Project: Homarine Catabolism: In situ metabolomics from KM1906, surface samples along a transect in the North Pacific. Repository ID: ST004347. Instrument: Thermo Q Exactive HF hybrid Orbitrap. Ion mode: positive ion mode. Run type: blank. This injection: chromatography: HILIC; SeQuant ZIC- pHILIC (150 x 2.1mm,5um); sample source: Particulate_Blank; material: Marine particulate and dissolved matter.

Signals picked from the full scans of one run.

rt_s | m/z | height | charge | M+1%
107 | 101.060 | 3.1e4 | - | -
107 | 214.180 | 2.8e4 | - | -
107 | 414.249 | 2.7e4 | - | -
107 | 386.218 | 2.7e4 | - | -
107 | 307.097 | 2.7e4 | - | -
107 | 373.225 | 2.6e4 | - | -
108 | 246.170 | 1.2e5 | - | -
108 | 218.139 | 7.6e4 | - | -
108 | 73.066 | 6.6e4 | - | -
108 | 149.117 | 5.7e4 | - | -
108 | 97.065 | 4.4e4 | - | -
108 | 177.128 | 4.1e4 | - | -
108 | 121.102 | 3.8e4 | - | -
108 | 186.149 | 3.6e4 | - | -
108 | 251.164 | 3.0e4 | - | -
108 | 318.228 | 2.8e4 | - | -
108 | 170.154 | 2.8e4 | - | -
108 | 709.516 | 2.7e4 | - | -
109 | 194.154 | 4.9e4 | - | -
109 | 204.123 | 4.6e4 | - | -
109 | 283.154 | 4.6e4 | - | -
109 | 187.097 | 2.6e4 | - | -
110 | 442.970 | 1.1e5 | - | -
110 | 444.970 | 1.0e5 | - | -
110 | 106.905 | 8.4e4 | - | -
110 | 108.905 | 8.0e4 | - | -
110 | 401.943 | 4.0e4 | - | -
110 | 241.144 | 3.7e4 | - | -
110 | 340.161 | 3.4e4 | - | -
110 | 332.244 | 3.3e4 | - | -
110 | 269.139 | 3.1e4 | - | -
110 | 374.254 | 3.0e4 | - | -
110 | 403.943 | 3.0e4 | - | -
110 | 215.128 | 2.9e4 | - | -
110 | 356.207 | 2.8e4 | - | -
110 | 376.233 | 2.6e4 | - | -
110 | 281.139 | 2.6e4 | - | -
111 | 372.222 | 1.1e5 | - | -
111 | 197.117 | 3.8e4 | - | -
111 | 81.071 | 3.6e4 | - | -
